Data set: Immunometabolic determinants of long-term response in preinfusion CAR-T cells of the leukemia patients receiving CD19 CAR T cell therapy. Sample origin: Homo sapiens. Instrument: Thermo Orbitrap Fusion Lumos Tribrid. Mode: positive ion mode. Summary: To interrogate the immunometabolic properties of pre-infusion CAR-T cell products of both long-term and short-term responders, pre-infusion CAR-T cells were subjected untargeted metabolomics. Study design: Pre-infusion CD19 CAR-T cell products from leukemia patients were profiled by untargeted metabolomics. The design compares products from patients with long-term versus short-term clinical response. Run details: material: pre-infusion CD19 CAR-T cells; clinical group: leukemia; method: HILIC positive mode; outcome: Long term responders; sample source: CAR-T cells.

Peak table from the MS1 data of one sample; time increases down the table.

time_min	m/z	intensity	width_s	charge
7.44	462.9197	1.7e5	13	1
7.44	356.8806	1.3e5	14	-
7.45	110.0270	2.2e5	5	-
7.46	126.1364	7.1e5	5	-
7.46	153.9909	1.8e5	5	-
7.47	124.0523	4.1e5	26	-
7.49	338.8699	1.7e5	17	1
7.49	198.9955	1.0e5	4	-
7.50	83.0603	5.9e5	9	-
7.50	302.9397	5.2e5	25	-
7.50	404.9533	1.5e5	24	1
7.50	438.8832	1.2e5	14	-
7.50	177.0135	1.1e5	4	-
7.50	242.9729	1.0e5	26	-
7.51	326.9760	2.4e5	25	1
7.51	380.9169	2.1e5	24	1
7.51	267.0092	2.0e5	19	-
7.51	498.8498	9.0e4	9	-
7.51	402.8989	9.0e4	15	-
7.52	131.1178	8.9e5	5	-
7.52	126.1365	7.0e5	7	-
7.52	362.9063	1.2e5	13	-
7.53	125.1073	3.0e5	28	-
7.53	131.0815	2.0e5	14	-
7.53	137.0708	8.9e4	17	-
7.56	83.0603	5.6e5	4	-
7.58	134.0188	1.8e5	7	-
7.59	87.0916	4.0e5	19	-
7.59	81.0447	2.6e5	21	-
7.59	147.0764	1.0e5	8	-
7.62	90.0549	1.3e5	11	-
7.63	126.1365	6.0e5	8	-
7.63	176.0294	9.4e4	8	-
7.64	132.0655	3.5e5	10	-
7.65	124.0523	3.8e5	11	-
7.65	146.0925	2.3e5	8	-
7.66	131.1178	8.6e5	7	-
7.66	87.0917	4.2e5	29	-
7.66	97.0760	4.1e5	11	-
7.66	236.9983	9.2e4	24	-
7.67	264.0972	1.8e5	11	-
7.68	242.1153	5.5e5	11	1
7.69	178.1227	1.0e5	82	-
7.70	188.1030	2.4e5	8	-
7.70	503.9084	1.2e5	3	-
7.70	586.8409	9.9e4	6	-
7.71	164.9300	3.5e5	26	-
7.71	82.9448	9.0e4	26	-
7.73	131.1178	9.8e5	3	-
7.74	162.9069	1.4e5	28	-
7.74	178.2844	1.0e5	3	-
7.77	83.0603	5.7e5	5	-
7.77	142.9481	3.8e5	24	-
7.77	107.9667	3.0e5	28	-
7.77	440.8836	1.1e5	10	-
7.77	80.9478	2.1e5	28	-
7.78	239.0438	1.1e5	4	-
7.79	217.0618	2.8e5	4	-
7.79	195.0799	2.8e5	5	-
7.80	225.2075	5.2e5	48	1
7.80	158.1539	1.2e5	87	-
7.81	124.0523	4.2e5	11	1
7.83	83.0603	5.8e5	6	-
7.84	455.0537	1.4e5	8	-
7.85	97.0760	4.1e5	11	-
7.85	393.0536	3.6e5	8	1
7.85	420.0727	2.0e5	8	1
7.85	417.0981	1.8e5	8	-
7.85	164.0294	1.8e5	5	-
7.85	131.1178	9.7e5	3	-
7.85	160.1332	1.7e5	7	-
7.86	115.0865	6.7e5	38	-
7.87	117.0658	2.0e5	7	-
7.88	425.0614	2.3e5	11	-
7.88	369.0759	1.5e5	6	-
7.88	503.9082	1.5e5	5	-
7.88	581.8852	1.2e5	11	-
7.88	508.8635	1.1e5	5	-
7.89	423.0642	7.4e5	11	-
7.89	123.0553	4.2e5	40	-
7.89	387.0873	2.5e5	10	-
7.90	129.0658	2.9e5	9	-
7.90	351.0689	2.5e5	12	1
7.90	430.1616	2.4e5	18	1
7.90	102.0549	1.5e5	13	-
7.90	74.0600	1.2e5	11	-
7.91	359.1247	5.5e5	16	1
7.91	120.0655	5.1e5	10	-
7.91	447.1085	4.1e5	10	1
7.91	450.0830	4.0e5	10	1
7.91	264.1594	1.7e5	80	-
7.91	187.2251	1.7e5	129	-
7.91	386.1242	1.5e5	16	-
7.91	288.0875	1.4e5	29	-
7.91	406.1320	1.3e5	8	-
7.91	178.2828	1.2e5	2	-
7.91	572.2354	1.0e5	9	-
7.92	104.0706	4.2e5	84	-
7.92	174.0873	1.4e5	8	-
7.92	506.1455	8.8e4	6	-
7.92	363.0902	2.3e5	7	-
7.92	765.1792	1.9e5	8	1
7.92	612.1825	1.2e5	120	-
7.92	333.0795	1.2e5	10	-
7.92	325.1131	1.2e5	7	-
7.92	792.1987	1.1e5	6	-
7.93	131.1178	9.8e5	11	-
7.93	360.1503	7.5e5	8	1
7.93	90.0549	6.0e5	7	-
7.93	126.1365	5.7e5	19	-
7.93	729.2028	1.3e5	7	1
7.93	127.0390	1.2e5	8	-
7.94	80.1309	3.1e5	18	-
7.94	203.2198	2.3e5	85	-
7.94	101.0597	1.5e5	8	-
7.95	368.1130	1.3e5	8	-
7.96	115.0865	6.5e5	2	-
7.96	100.0756	2.7e5	65	-
7.96	381.0792	2.3e5	8	-
7.96	97.0283	2.0e5	12	-
7.96	349.1319	1.8e5	8	1
7.96	118.0651	9.1e4	111	-
7.97	365.1271	2.2e5	7	-
7.97	707.2205	1.6e5	6	1
7.97	85.0284	9.3e4	10	-
7.97	178.2860	9.3e4	10	-
7.98	146.1176	6.6e5	7	1
7.98	83.0603	5.9e5	9	-
7.98	485.0642	4.0e5	11	-
7.98	441.0916	2.2e5	10	-
7.98	677.2106	1.7e5	7	-
7.98	124.0757	1.1e5	117	-
7.98	362.0973	1.1e5	7	-
7.98	365.0705	9.2e4	7	-
7.99	462.1193	1.5e5	6	-
7.99	148.0427	1.4e5	4	-
8.00	538.1636	2.0e5	119	-
8.00	424.0677	1.1e5	11	-
8.01	347.0941	3.1e5	4	-
8.01	247.0578	1.9e5	11	-
8.01	178.2829	1.1e5	4	-
8.02	269.0397	1.3e5	5	-
8.03	252.1442	1.2e5	20	-
8.03	291.0217	1.1e5	4	-
8.03	120.0032	1.2e5	6	-
8.03	131.1623	1.2e5	76	-
8.05	97.0760	4.4e5	11	1
8.06	393.0536	2.8e5	15	-
8.06	334.1110	2.3e5	8	-
8.06	312.1291	1.9e5	10	-
8.08	126.1365	5.6e5	5	1
8.08	80.9478	1.3e5	27	-
8.08	266.1728	1.3e5	72	-
8.09	115.0865	7.2e5	10	-
8.09	302.9397	1.7e5	19	-
8.09	107.9668	1.7e5	28	-
8.09	420.0726	1.5e5	14	-
8.09	417.0981	1.3e5	15	-
8.09	352.0188	1.0e5	3	-
8.10	83.0603	5.8e5	5	-
8.10	156.1132	1.0e5	64	-
8.10	139.1229	9.9e4	78	-
8.11	255.1010	2.0e5	10	-
8.11	277.0829	1.7e5	9	-
8.11	162.9070	1.1e5	29	-
8.11	97.0647	9.0e4	79	-
8.13	97.0760	4.3e5	5	-
8.14	124.0523	4.3e5	19	-
8.14	195.1227	2.8e5	124	-
8.14	338.0507	1.3e5	7	-
8.15	252.1443	1.7e5	6	-
8.15	274.2741	1.2e5	75	-
8.16	84.0443	2.4e5	2	-
8.16	331.1431	1.6e5	28	-
8.18	126.1364	4.7e5	4	-
8.18	197.1033	2.8e5	10	-
8.19	455.0538	2.6e5	15	1
8.19	221.0186	1.5e5	7	-
8.19	295.1025	1.3e5	28	-
8.19	400.0509	1.1e5	7	-
8.19	104.1070	1.1e5	7	-
8.20	241.0708	1.2e5	27	-
8.20	169.0583	1.2e5	5	-
8.20	186.9951	9.8e4	6	-
8.21	84.0443	7.9e5	6	-
8.22	191.0404	8.3e5	6	1
8.22	87.0917	4.2e5	8	-
8.22	101.0709	3.3e5	116	-
8.22	238.0452	1.1e5	8	-
8.22	310.9994	1.1e5	6	-
8.22	216.0631	9.1e4	8	-
8.24	111.0552	2.1e5	47	-
8.24	138.0913	1.6e5	112	-
8.26	83.0603	5.7e5	12	-
8.26	87.0916	4.1e5	3	-
8.28	80.1309	2.6e5	7	-
8.29	106.0498	1.9e5	5	-
8.30	236.9983	1.9e5	31	-
8.30	150.0138	1.5e5	5	-
8.31	87.0916	3.9e5	3	-
8.32	122.0812	5.2e5	61	-
8.32	164.9300	4.0e5	29	-
8.33	255.1010	1.0e5	8	-
8.34	80.1309	2.3e5	3	-
8.35	133.0607	6.9e5	2	-
8.36	203.0526	2.6e5	3	-
8.36	120.0808	1.0e5	74	-
8.37	385.1290	2.2e5	6	-
8.37	332.0954	1.1e5	9	-
8.39	133.0607	9.1e5	4	1
8.39	260.0271	6.2e5	7	1
8.39	177.0247	2.6e5	7	-
8.39	378.1331	1.0e5	7	-
8.40	87.0553	2.1e5	118	-
8.40	198.0526	1.4e5	7	-
8.41	80.1309	2.6e5	8	-
8.41	195.0030	1.4e5	7	-
8.41	159.0764	1.3e5	9	-
8.41	310.1144	1.2e5	18	-
8.42	176.1030	1.4e5	5	-
8.43	365.1055	4.7e5	7	1
8.43	126.1364	4.6e5	13	-
8.43	129.1022	3.2e5	83	-
8.44	379.0846	8.9e4	8	-
8.44	241.0233	1.5e5	24	-
8.48	214.9692	5.9e5	5	-
8.48	334.9281	1.5e5	5	-
8.49	115.0865	7.8e5	24	-
8.50	503.9085	1.9e5	3	-
8.50	152.0706	1.3e5	99	-
8.50	119.0896	1.3e5	59	-
8.50	180.9785	1.3e5	37	-
8.50	371.1012	1.2e5	102	-
8.50	581.8858	9.9e4	3	-
8.50	138.0580	9.2e4	38	-
8.52	152.0473	4.1e5	59	-
8.53	717.1144	3.0e5	5	1
8.53	427.0444	1.4e5	6	-
8.53	204.0866	1.2e5	7	-
8.53	358.1041	1.2e5	5	-
8.53	739.0965	1.1e5	4	-
8.53	414.0163	1.0e5	5	-
8.53	346.0551	1.0e5	7	-
8.54	695.1326	3.6e5	4	1
8.54	212.0778	3.0e5	5	-
8.54	229.0038	2.2e5	50	-
8.54	403.9900	9.2e4	5	-
8.55	252.0197	8.0e5	57	1
8.55	87.0917	5.0e5	6	-
8.55	137.0651	3.4e5	47	-
8.56	266.0885	2.3e5	7	-
8.56	426.0478	1.8e5	7	-
8.57	142.9481	9.0e5	33	-
8.57	349.1175	8.3e5	5	1
8.57	170.1651	7.5e5	4	1
8.57	333.0865	7.2e5	5	1
8.57	228.0198	5.2e5	45	-
8.57	364.0654	5.0e5	11	1
8.57	210.9931	3.6e5	53	-
8.57	380.1486	3.3e5	5	1
8.57	490.0110	2.7e5	7	-
8.57	511.9928	2.6e5	6	-
8.57	165.0509	2.5e5	44	-
8.57	139.9878	1.9e5	28	-
8.57	355.0686	1.7e5	5	-
8.57	183.0941	1.6e5	22	-
8.57	121.0841	1.4e5	115	-
8.57	137.0588	1.3e5	8	-
8.57	106.0862	1.2e5	71	-
8.57	386.0264	1.0e5	6	-
8.57	386.0473	1.0e5	7	-
8.57	193.0640	9.5e4	39	-
8.57	248.1241	9.1e4	5	-
8.58	247.0939	6.8e5	8	-
8.58	175.9853	1.1e5	25	-
8.58	166.0674	1.0e5	16	-
8.58	588.1101	9.2e4	6	-
8.59	140.0018	7.8e5	43	-
8.59	158.0124	2.6e5	41	-
8.59	200.0231	1.4e5	43	-
8.59	87.0916	6.2e5	2	-
8.59	181.0285	5.7e5	44	1
8.59	96.0443	3.6e5	34	-
8.59	167.0896	2.5e5	123	-
8.59	137.0708	1.0e5	16	-
8.62	83.0603	5.9e5	6	-
8.62	90.0913	4.1e5	38	-
8.62	127.0866	3.9e5	16	-
8.62	610.1840	2.9e5	119	1
8.62	537.1659	2.9e5	116	-
8.62	111.0552	2.6e5	16	-
8.62	123.0998	1.2e5	88	-
8.62	178.2841	1.1e5	4	-
8.62	195.1380	9.4e4	121	-
8.63	126.1365	5.7e5	12	-
8.63	124.0523	5.7e5	12	1
8.63	123.0553	4.8e5	30	-
8.63	87.0917	6.7e5	6	1
8.63	96.0443	4.2e5	3	-
8.63	129.1022	4.0e5	15	1
8.63	124.0869	2.5e5	5	-
8.63	466.9839	1.5e5	6	-
8.63	137.0708	1.1e5	7	-
8.63	361.0656	8.9e4	9	-
8.64	347.0252	7.4e5	6	1
8.64	369.0070	6.3e5	6	1
8.64	97.0283	1.5e5	5	-
8.67	162.0761	1.3e5	7	-
8.68	206.1023	5.3e5	8	1
8.69	175.0714	2.2e5	7	-
8.69	124.0869	1.8e5	5	-
8.69	274.9904	1.5e5	6	-
8.71	97.0759	2.6e5	3	-
8.71	123.0553	4.9e5	8	-
8.71	227.0341	1.3e5	2	-
8.71	268.1404	1.2e5	4	-
8.72	371.0362	7.5e5	3	1
8.72	192.0244	5.0e5	3	-
8.72	157.9746	2.0e5	29	-
8.72	311.9833	1.7e5	2	-
8.72	203.1501	1.3e5	3	-
8.72	393.0184	1.3e5	2	-
8.72	264.0013	1.2e5	3	-
8.72	283.9842	9.2e4	2	-
8.73	87.0917	6.9e5	13	-
8.73	137.0457	5.9e5	4	-
8.73	262.9070	4.8e5	12	-
8.73	382.8658	1.5e5	2	-
8.73	300.8919	1.4e5	2	-
8.73	114.1106	1.3e5	53	-
8.73	115.1229	1.2e5	43	-
8.73	352.0550	1.2e5	2	-
8.73	381.9610	1.1e5	3	-
8.73	301.9572	1.0e5	3	-
8.73	131.0339	8.8e4	3	-
8.74	330.0731	6.7e5	5	1
8.74	324.9282	3.6e5	3	-
8.75	98.0712	9.3e5	2	-
8.75	111.0552	2.6e5	8	-
8.76	536.1652	6.4e5	126	-
8.76	358.8761	5.5e5	8	-
8.76	563.9134	3.0e5	3	-
8.76	465.9368	1.8e5	3	-
8.76	170.0423	1.6e5	3	-
8.76	148.0531	1.4e5	5	-
8.76	428.0174	1.2e5	3	-
8.76	330.0405	1.1e5	2	-
8.76	703.8453	1.1e5	2	-
8.76	540.8564	1.0e5	11	-
8.76	178.2858	9.9e4	4	-
8.76	356.0758	9.3e4	7	-
8.76	585.8951	9.2e4	2	-
8.77	96.0443	4.7e5	7	-
8.80	598.8403	1.2e5	7	-
8.80	616.7601	9.9e4	8	-
8.81	420.8974	6.0e5	10	-
8.81	476.8271	5.2e5	6	1
8.81	98.9841	4.0e5	6	-
8.81	556.7931	3.4e5	6	1
8.81	518.8739	2.9e5	7	-
8.81	433.8870	2.5e5	6	-
8.81	654.7700	2.4e5	6	-
8.81	578.7754	2.1e5	7	-
8.81	353.9207	2.0e5	6	-
8.81	522.8454	1.7e5	10	-
8.81	536.7940	1.4e5	8	-
8.81	196.9611	1.2e5	6	-
8.81	298.8842	1.0e5	8	-
8.82	396.8609	7.7e5	8	1
8.82	316.8948	3.9e5	10	-
8.82	460.8244	2.9e5	11	-
8.82	498.8093	1.5e5	11	-
8.82	400.8982	9.9e4	11	-
8.82	456.8278	2.4e5	10	-
8.82	454.8389	9.2e4	13	-
8.83	376.8614	2.4e5	10	1
8.83	540.8333	9.8e4	10	-
8.83	281.9646	9.2e4	8	-
8.84	124.0523	5.5e5	4	-
8.85	83.0603	5.9e5	10	-
8.85	124.0869	3.7e5	5	-
8.85	111.0552	2.5e5	5	-
8.85	364.9673	2.5e5	11	1
8.86	122.0964	9.6e5	127	-
8.86	430.8618	3.2e5	14	-
8.86	391.8843	1.4e5	14	-
8.86	448.8347	1.0e5	9	-
8.87	340.9310	4.7e5	12	1
8.87	96.0443	4.3e5	6	-
8.87	380.8580	3.6e5	12	-
8.87	171.1491	3.0e5	130	-
8.87	442.8794	2.5e5	11	-
8.87	329.0054	1.7e5	128	-
8.87	414.8845	1.3e5	14	-
8.88	332.8850	2.4e5	17	-
8.88	418.8430	2.0e5	12	-
8.88	350.8577	2.0e5	16	-
8.88	114.0661	1.6e5	109	-
8.88	295.9030	1.4e5	14	-
8.88	392.8830	1.2e5	7	-
